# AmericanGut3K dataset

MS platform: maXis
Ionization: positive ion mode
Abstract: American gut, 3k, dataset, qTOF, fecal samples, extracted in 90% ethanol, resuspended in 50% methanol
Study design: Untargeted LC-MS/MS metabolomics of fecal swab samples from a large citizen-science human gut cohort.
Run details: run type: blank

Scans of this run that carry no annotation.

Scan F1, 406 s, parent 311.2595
S [> 30 %] at m/z 311.255.
W [≤ 10 %] at m/z 151.078, 270.277, 269.152, 273.876.

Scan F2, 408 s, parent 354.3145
S [> 30 %] at m/z 332.305, 127.099, 331.301, 121.067, 113.078, 135.084, 199.930, 165.161, 80.945, 308.914, 181.191, 91.052, 185.154, 313.293, 335.284, 314.289.

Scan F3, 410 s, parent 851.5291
S [> 30 %] at m/z 851.534.
M [10–30 %] at m/z 805.537, 806.541.
W [≤ 10 %] at m/z 847.601, 798.379, 492.958, 814.058, 115.075, 849.587, 184.144, 319.218, 810.988, 848.568, 203.126, 747.503, 746.767, 804.049.

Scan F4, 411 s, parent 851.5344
S [> 30 %] at m/z 851.534.
M [10–30 %] at m/z 848.597.
W [≤ 10 %] at m/z 411.210, 847.594, 707.025, 277.112, 300.960, 439.516, 581.634, 203.129, 425.793, 575.354, 805.510, 185.891, 187.141, 212.103, 464.193, 772.976.

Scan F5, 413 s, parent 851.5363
S [> 30 %] at m/z 851.534.
M [10–30 %] at m/z 847.588, 745.043, 806.518, 805.535, 429.019.
W [≤ 10 %] at m/z 183.064, 565.173, 452.727, 591.686, 495.325, 195.216, 261.157, 320.989, 321.241, 681.854, 806.569, 161.132.

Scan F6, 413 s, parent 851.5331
S [> 30 %] at m/z 851.523.
M [10–30 %] at m/z 337.859.
W [≤ 10 %] at m/z 702.995, 848.382, 591.042, 635.869, 848.628, 189.113, 847.568, 341.191, 479.254, 351.109, 389.174, 805.561, 807.511, 808.546, 634.364, 730.415.

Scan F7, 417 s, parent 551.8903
S [> 30 %] at m/z 117.091, 159.988, 186.129, 281.834, 360.691, 274.170, 472.214, 356.070, 437.824, 228.924, 549.825, 447.296, 549.001, 215.140, 318.887, 101.094, 99.083, 274.210.

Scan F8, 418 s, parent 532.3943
S [> 30 %] at m/z 117.091, 175.133.
M [10–30 %] at m/z 233.174, 291.216, 204.150, 125.021, 99.080.
W [≤ 10 %] at m/z 119.094, 459.668, 416.290, 169.125, 268.985, 119.018, 255.033, 118.093, 101.095, 292.222, 483.342.

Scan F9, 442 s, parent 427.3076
S [> 30 %] at m/z 427.302.
W [≤ 10 %] at m/z 133.100, 401.988, 425.298, 384.868.

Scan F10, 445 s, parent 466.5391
S [> 30 %] at m/z 466.533.
W [≤ 10 %] at m/z 464.514, 157.124, 266.028, 254.267, 405.324, 464.177, 196.924, 291.214, 463.304, 162.909, 175.136, 462.392, 464.419, 464.486.

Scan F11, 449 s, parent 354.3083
S [> 30 %] at m/z 331.301.
M [10–30 %] at m/z 313.292, 332.305, 129.072, 77.005, 113.067, 310.310, 81.067, 75.028, 217.193, 318.291.
W [≤ 10 %] at m/z 111.058, 295.281, 111.114, 352.271, 79.019, 352.221, 127.084.

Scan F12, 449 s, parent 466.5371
S [> 30 %] at m/z 466.537.
M [10–30 %] at m/z 223.119.
W [≤ 10 %] at m/z 449.384, 464.310, 443.925, 125.022, 161.096, 177.110, 245.882, 430.088, 135.114, 405.176, 133.085, 429.284, 414.807, 239.158.

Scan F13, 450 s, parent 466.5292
S [> 30 %] at m/z 164.913, 137.094, 162.901, 464.513, 223.069, 301.774, 332.176, 224.076, 223.166, 161.129, 441.282, 454.099.

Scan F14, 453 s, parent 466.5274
S [> 30 %] at m/z 466.533.
W [≤ 10 %] at m/z 416.305, 439.826, 464.185, 239.153, 386.812, 298.085, 284.804, 342.797, 359.032, 266.113, 427.185, 386.146, 464.304.

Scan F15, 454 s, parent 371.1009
S [> 30 %] at m/z 355.071, 356.070, 285.010.
M [10–30 %] at m/z 266.999, 371.104, 281.048.
W [≤ 10 %] at m/z 268.986, 149.044, 357.071, 248.990, 286.009, 91.057, 299.059, 278.978, 354.986, 223.074, 369.292, 265.019.

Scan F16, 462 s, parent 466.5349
S [> 30 %] at m/z 466.529.
M [10–30 %] at m/z 227.854.
W [≤ 10 %] at m/z 377.331, 464.290, 167.038, 157.080, 227.198, 378.964.

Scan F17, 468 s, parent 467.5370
S [> 30 %] at m/z 467.541.
M [10–30 %] at m/z 133.094, 464.520, 154.124, 109.099.
W [≤ 10 %] at m/z 224.976, 212.238, 301.177, 209.011, 451.400.

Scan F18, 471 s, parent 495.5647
S [> 30 %] at m/z 87.039, 314.136, 467.807, 189.127, 457.218, 271.313, 286.974, 398.958, 437.145, 255.231, 455.177.

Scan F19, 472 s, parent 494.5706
S [> 30 %] at m/z 494.564.
M [10–30 %] at m/z 248.184.
W [≤ 10 %] at m/z 157.116, 490.219, 325.113, 483.360, 475.387, 436.355, 303.731, 413.253, 492.542, 450.219.

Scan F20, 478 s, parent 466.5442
S [> 30 %] at m/z 224.064, 116.079, 177.108, 283.174, 162.983, 211.006, 349.252, 422.344, 449.395, 356.079, 225.040, 451.358, 464.877, 157.126, 395.181, 223.062, 420.014, 433.293.

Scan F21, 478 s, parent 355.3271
S [> 30 %] at m/z 331.304.
M [10–30 %] at m/z 313.291, 332.297, 131.088.
W [≤ 10 %] at m/z 129.078, 77.008, 147.085, 177.124, 127.145, 78.005, 185.133, 296.281, 349.280, 95.014, 102.047, 113.075, 351.835, 350.313.

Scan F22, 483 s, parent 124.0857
S [> 30 %] at m/z 124.086.
W [≤ 10 %] at m/z 83.058.

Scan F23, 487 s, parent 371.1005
S [> 30 %] at m/z 355.070, 285.008.
M [10–30 %] at m/z 299.058, 356.065, 357.063, 266.996, 281.049.
W [≤ 10 %] at m/z 268.978, 265.166, 192.197, 239.985, 262.821, 286.010, 358.095, 153.058, 287.003, 192.175, 221.013.

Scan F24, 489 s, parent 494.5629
S [> 30 %] at m/z 494.563.
W [≤ 10 %] at m/z 177.108, 270.310, 324.093, 272.994, 209.165, 267.169, 413.714, 492.544, 491.239, 183.212, 475.288.

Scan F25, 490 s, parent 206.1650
S [> 30 %] at m/z 191.141.
M [10–30 %] at m/z 206.163, 192.142, 148.081.
W [≤ 10 %] at m/z 121.019, 163.114, 194.995, 193.054.

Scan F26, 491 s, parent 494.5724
S [> 30 %] at m/z 494.570.
W [≤ 10 %] at m/z 254.298, 232.184, 309.114, 491.146, 354.209, 98.981, 491.669, 208.929, 492.570.

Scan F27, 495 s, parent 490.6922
S [> 30 %] at m/z 137.113, 157.125, 270.315, 404.757, 389.262, 387.253, 472.364.

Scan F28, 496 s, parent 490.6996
S [> 30 %] at m/z 117.089, 233.172, 248.167.
M [10–30 %] at m/z 339.035, 435.362, 485.823, 470.228, 472.426, 449.823.

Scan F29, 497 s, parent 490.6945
S [> 30 %] at m/z 175.136, 117.089, 410.486, 225.186, 260.305, 157.112.
M [10–30 %] at m/z 232.160, 233.171, 469.827, 488.086, 109.097, 283.137, 448.969, 439.334, 487.359.

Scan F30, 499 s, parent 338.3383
S [> 30 %] at m/z 338.341.
M [10–30 %] at m/z 321.314, 135.115, 100.078.
W [≤ 10 %] at m/z 95.009, 95.080, 98.102, 114.092, 121.101, 153.126, 163.145, 265.261, 251.211, 254.283, 293.286, 195.118, 303.306, 304.299.

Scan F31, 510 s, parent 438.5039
S [> 30 %] at m/z 438.503.
M [10–30 %] at m/z 98.982, 87.044.
W [≤ 10 %] at m/z 274.106, 156.137, 372.732, 241.881, 436.096, 412.084, 436.300.

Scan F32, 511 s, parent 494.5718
S [> 30 %] at m/z 494.566.
W [≤ 10 %] at m/z 492.553, 353.322, 229.103, 269.128, 87.042, 239.161, 409.782, 456.797, 156.087, 267.175, 99.079, 162.897, 163.076, 337.750, 127.090, 487.313, 492.714.

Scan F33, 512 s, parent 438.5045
S [> 30 %] at m/z 438.504.
M [10–30 %] at m/z 116.993.
W [≤ 10 %] at m/z 110.093, 263.109, 142.953, 83.081, 298.805, 436.948, 231.155, 436.234, 379.212, 227.195, 405.236, 419.173.

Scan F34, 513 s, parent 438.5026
S [> 30 %] at m/z 438.503.
M [10–30 %] at m/z 98.982.
W [≤ 10 %] at m/z 147.121, 140.015, 157.090, 198.215, 322.249, 203.128, 153.127, 435.212, 287.822.

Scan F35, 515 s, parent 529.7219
S [> 30 %] at m/z 117.090, 175.132, 233.173.
M [10–30 %] at m/z 146.111, 108.084, 291.222.
W [≤ 10 %] at m/z 262.209, 118.094, 158.125, 173.117, 166.129, 79.063, 88.047, 175.090, 87.043, 115.072, 203.129, 99.077.

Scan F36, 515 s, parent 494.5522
S [> 30 %] at m/z 480.859, 415.748, 295.810, 98.985, 230.249, 339.719, 490.762, 491.299, 271.322, 81.032, 185.143, 465.370, 187.026, 270.304, 283.173, 375.229, 407.722, 492.543.

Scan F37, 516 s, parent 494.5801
S [> 30 %] at m/z 492.550, 119.083, 177.114, 111.097, 368.255, 270.299.
M [10–30 %] at m/z 319.310, 206.971, 451.371, 295.165.

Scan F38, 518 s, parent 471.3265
S [> 30 %] at m/z 471.331, 468.538.
W [≤ 10 %] at m/z 468.438, 468.494, 198.135, 333.100, 469.510, 469.192, 454.349, 185.136, 303.236, 436.264, 468.343, 284.812, 469.547.

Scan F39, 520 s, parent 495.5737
S [> 30 %] at m/z 495.570.
M [10–30 %] at m/z 493.546.
W [≤ 10 %] at m/z 493.329, 151.148, 356.220, 133.098, 185.115, 133.085, 87.041, 203.106, 183.215, 83.083, 268.299, 270.311, 121.013, 453.334, 475.393, 492.524.

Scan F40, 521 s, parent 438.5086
S [> 30 %] at m/z 98.983.
M [10–30 %] at m/z 87.043, 100.984, 267.171, 382.159, 178.074, 242.278, 422.027, 162.907, 359.117, 419.382, 169.157, 213.981, 268.173, 270.009, 372.301.

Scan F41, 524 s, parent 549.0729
S [> 30 %] at m/z 117.090, 175.133.
M [10–30 %] at m/z 233.176, 291.216, 99.078, 146.106.
W [≤ 10 %] at m/z 108.085, 101.091, 137.105, 115.078, 118.091, 224.164, 473.305, 494.026, 204.150, 381.104, 465.336, 313.195.

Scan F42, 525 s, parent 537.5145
S [> 30 %] at m/z 282.280, 87.043.
M [10–30 %] at m/z 283.282, 281.291, 274.281, 256.265, 355.039, 535.880, 202.056, 489.806, 535.594.
W [≤ 10 %] at m/z 92.064, 478.996, 117.092, 299.319, 506.130, 513.892, 223.072.

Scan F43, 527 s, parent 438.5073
S [> 30 %] at m/z 438.503.
M [10–30 %] at m/z 98.982.
W [≤ 10 %] at m/z 80.969, 311.175, 403.345, 123.118, 422.358, 234.993, 324.327, 280.868, 158.120, 160.915, 304.266, 313.092, 85.097.

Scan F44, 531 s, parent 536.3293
S [> 30 %] at m/z 282.278, 477.289, 283.290.
M [10–30 %] at m/z 281.294, 365.171, 422.237, 87.041, 421.238, 475.310, 421.207, 372.097, 309.099, 533.253.
W [≤ 10 %] at m/z 223.045, 299.297, 300.065, 293.096, 477.255.

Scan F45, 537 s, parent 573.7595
S [> 30 %] at m/z 117.090, 175.130, 233.175, 81.030.
M [10–30 %] at m/z 215.146, 157.104, 291.218, 195.155, 244.161, 313.203, 234.840.
W [≤ 10 %] at m/z 415.826, 541.398, 195.807, 447.322, 101.094, 166.127, 97.095.

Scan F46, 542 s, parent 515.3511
S [> 30 %] at m/z 515.355.
M [10–30 %] at m/z 512.500, 133.087.
W [≤ 10 %] at m/z 210.112, 272.944, 256.137, 328.208, 457.819, 189.861, 283.271, 106.046, 208.114, 217.144, 390.746, 191.900, 496.422, 125.090, 494.497.

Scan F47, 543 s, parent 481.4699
S [> 30 %] at m/z 481.474, 282.282, 226.218.
M [10–30 %] at m/z 281.301, 87.042, 117.087, 157.121, 233.180, 162.903, 299.296, 254.247.
W [≤ 10 %] at m/z 177.109, 372.763, 163.071, 435.377, 296.218, 437.015, 227.222.

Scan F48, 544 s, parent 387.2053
S [> 30 %] at m/z 385.256.
M [10–30 %] at m/z 165.989, 83.082, 325.287, 385.172, 353.285, 195.118, 244.844, 384.249, 127.077, 189.976.
W [≤ 10 %] at m/z 341.132, 344.250, 258.108, 357.186, 338.340, 373.146, 339.337.

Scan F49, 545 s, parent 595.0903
S [> 30 %] at m/z 117.089, 175.132, 233.176, 310.312, 186.124, 81.029.
M [10–30 %] at m/z 291.214, 115.075, 244.161, 176.138, 593.587, 108.085, 273.191, 117.112, 385.742, 355.066, 87.041, 311.314.

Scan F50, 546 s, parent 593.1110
S [> 30 %] at m/z 117.091.
M [10–30 %] at m/z 175.133, 310.310, 87.042, 244.164, 233.176, 115.072, 590.377, 215.150, 186.123, 590.066.
W [≤ 10 %] at m/z 81.028, 195.802, 108.084, 234.175, 327.347, 430.294, 589.553.

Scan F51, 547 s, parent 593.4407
S [> 30 %] at m/z 117.090, 175.134, 186.124, 233.180, 215.146, 81.030, 310.310, 157.102.
M [10–30 %] at m/z 87.042, 99.079, 262.198, 327.337, 590.737, 108.085, 590.058, 146.110, 118.092, 389.250.

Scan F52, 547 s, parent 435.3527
S [> 30 %] at m/z 98.983.
M [10–30 %] at m/z 267.171, 268.177.
W [≤ 10 %] at m/z 180.004, 234.190, 336.279, 116.998, 269.168, 177.093, 242.286, 181.041, 135.077, 283.256, 283.078, 433.355, 133.085, 349.251, 227.211.

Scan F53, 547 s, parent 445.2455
S [> 30 %] at m/z 445.243, 443.340.
M [10–30 %] at m/z 399.231, 443.303, 149.026, 342.017, 342.202.
W [≤ 10 %] at m/z 372.227, 215.164, 163.114, 165.095, 152.076, 400.232, 326.032, 111.113, 267.143, 89.057, 261.240.

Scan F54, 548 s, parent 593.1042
S [> 30 %] at m/z 117.090, 186.121, 175.132, 233.177, 215.147.
M [10–30 %] at m/z 81.030, 291.215, 244.170, 310.311, 118.093, 108.086, 349.265, 204.143, 115.075, 389.240, 234.177, 273.187.
W [≤ 10 %] at m/z 101.096.

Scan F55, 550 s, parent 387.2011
S [> 30 %] at m/z 385.246, 341.194, 385.290, 123.109, 151.109, 342.199, 265.019, 279.132.
M [10–30 %] at m/z 234.224, 359.194, 369.180, 193.156, 257.111, 341.795.

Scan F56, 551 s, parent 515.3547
S [> 30 %] at m/z 515.356.
M [10–30 %] at m/z 178.056.
W [≤ 10 %] at m/z 118.072, 256.265, 221.099, 276.153, 236.105, 242.281, 445.270, 211.885, 373.892, 499.277, 225.043, 281.293, 459.811, 469.308, 501.447, 512.438.

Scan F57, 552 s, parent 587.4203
S [> 30 %] at m/z 233.174, 175.134, 117.091, 204.152.
M [10–30 %] at m/z 108.086, 146.112, 157.122, 251.189, 115.072, 584.423, 87.039, 248.938, 147.114, 295.230, 99.073, 216.128, 271.186, 585.408.

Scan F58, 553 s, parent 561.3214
S [> 30 %] at m/z 561.325, 310.311, 559.381, 282.276.
M [10–30 %] at m/z 281.294, 309.324, 299.306, 559.511, 283.281, 87.044, 117.089.
W [≤ 10 %] at m/z 311.313, 515.315, 327.338, 442.235, 165.085, 231.157, 191.903.

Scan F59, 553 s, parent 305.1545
S [> 30 %] at m/z 305.158.
M [10–30 %] at m/z 303.140, 266.927.
W [≤ 10 %] at m/z 173.157, 262.832.

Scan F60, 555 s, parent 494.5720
S [> 30 %] at m/z 494.568.
W [≤ 10 %] at m/z 492.518, 376.229, 242.287, 373.219, 489.799, 375.082, 314.944, 441.217, 474.386, 89.055, 253.194, 90.974, 283.177, 491.552, 177.109, 245.745, 465.371.

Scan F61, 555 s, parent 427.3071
S [> 30 %] at m/z 427.303.
W [≤ 10 %] at m/z 158.078, 85.100, 99.073, 231.113, 324.321, 234.951, 298.044, 409.216, 425.420, 385.181, 408.385, 411.185, 139.078.

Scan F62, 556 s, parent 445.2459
S [> 30 %] at m/z 445.242, 443.333.
M [10–30 %] at m/z 443.253.
W [≤ 10 %] at m/z 86.093, 327.224, 199.078, 375.161, 400.254, 115.075, 205.098, 149.014, 117.084, 125.088, 225.042, 175.097, 359.037, 360.025, 399.234.

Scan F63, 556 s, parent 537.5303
S [> 30 %] at m/z 282.281, 537.535.
M [10–30 %] at m/z 283.280, 299.307, 300.312, 281.292, 206.152.
W [≤ 10 %] at m/z 274.800, 83.085, 437.249, 490.796, 310.314, 225.051, 251.046, 282.052, 291.219, 285.130, 367.200.

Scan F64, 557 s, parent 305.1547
S [> 30 %] at m/z 305.157.
M [10–30 %] at m/z 303.138, 135.977.
W [≤ 10 %] at m/z 230.863, 228.230.

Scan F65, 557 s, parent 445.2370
S [> 30 %] at m/z 445.241, 443.335.
M [10–30 %] at m/z 443.296, 399.242, 165.091.
W [≤ 10 %] at m/z 384.896, 118.085, 233.112, 168.043, 181.948, 204.079, 125.130, 205.195, 247.172, 327.033, 237.054, 399.787, 117.087.

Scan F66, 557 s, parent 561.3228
S [> 30 %] at m/z 559.380, 282.279, 310.311, 561.328.
M [10–30 %] at m/z 559.522, 281.293, 515.316.
W [≤ 10 %] at m/z 299.307, 309.340, 179.111, 469.314, 559.133, 204.154, 299.151, 558.497, 84.041, 98.978, 119.853.

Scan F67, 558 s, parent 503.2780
S [> 30 %] at m/z 503.284.
M [10–30 %] at m/z 457.276, 399.240, 501.348.
W [≤ 10 %] at m/z 227.202, 465.330, 124.109, 145.078, 198.882, 367.807, 501.392, 286.815, 161.061, 334.965, 338.332, 339.227, 395.869, 411.280.

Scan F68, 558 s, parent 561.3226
S [> 30 %] at m/z 561.326, 559.377, 282.279, 299.307, 310.308.
M [10–30 %] at m/z 559.510, 309.332, 186.123, 469.320.
W [≤ 10 %] at m/z 515.317, 286.827, 306.288, 556.605, 282.204, 396.439, 547.807, 457.290, 439.277.

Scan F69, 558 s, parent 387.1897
S [> 30 %] at m/z 385.252, 341.197, 385.296.
M [10–30 %] at m/z 339.343, 91.058, 331.203, 189.159, 157.123, 325.174, 366.072, 385.173, 225.042, 327.209, 197.124, 322.318, 208.211.

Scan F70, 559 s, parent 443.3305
S [> 30 %] at m/z 399.241, 187.906, 114.055, 141.156, 183.057, 204.941, 353.230, 359.027, 441.345, 241.097, 162.905, 359.131.
M [10–30 %] at m/z 207.162, 87.041, 147.118, 398.923, 440.509, 323.222.

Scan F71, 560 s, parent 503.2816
S [> 30 %] at m/z 503.281.
M [10–30 %] at m/z 501.345, 457.278.
W [≤ 10 %] at m/z 239.141, 150.129, 415.234, 117.091, 237.047, 368.074, 133.084, 385.233, 416.217, 389.145, 501.293, 179.175, 321.208, 475.219, 84.042.

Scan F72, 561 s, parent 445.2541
S [> 30 %] at m/z 443.334.
M [10–30 %] at m/z 399.237, 117.093, 443.157.
W [≤ 10 %] at m/z 223.067, 347.177, 203.115, 442.337, 443.212, 107.966, 149.021, 335.049, 404.211, 428.355, 429.085, 142.124, 151.046, 249.172.

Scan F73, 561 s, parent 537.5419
S [> 30 %] at m/z 282.279, 537.536.
M [10–30 %] at m/z 283.285, 87.042, 299.303.
W [≤ 10 %] at m/z 256.264, 455.908, 108.089, 327.341, 281.300, 235.940, 535.328, 215.783, 230.108, 415.222, 124.082, 473.304, 257.267.

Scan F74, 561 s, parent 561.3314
S [> 30 %] at m/z 559.380, 282.281, 561.327, 310.311.
M [10–30 %] at m/z 559.521, 515.318, 559.324, 87.042, 309.332, 281.300.
W [≤ 10 %] at m/z 457.280, 299.308, 290.841, 559.466, 121.062, 311.308, 285.125, 304.252.
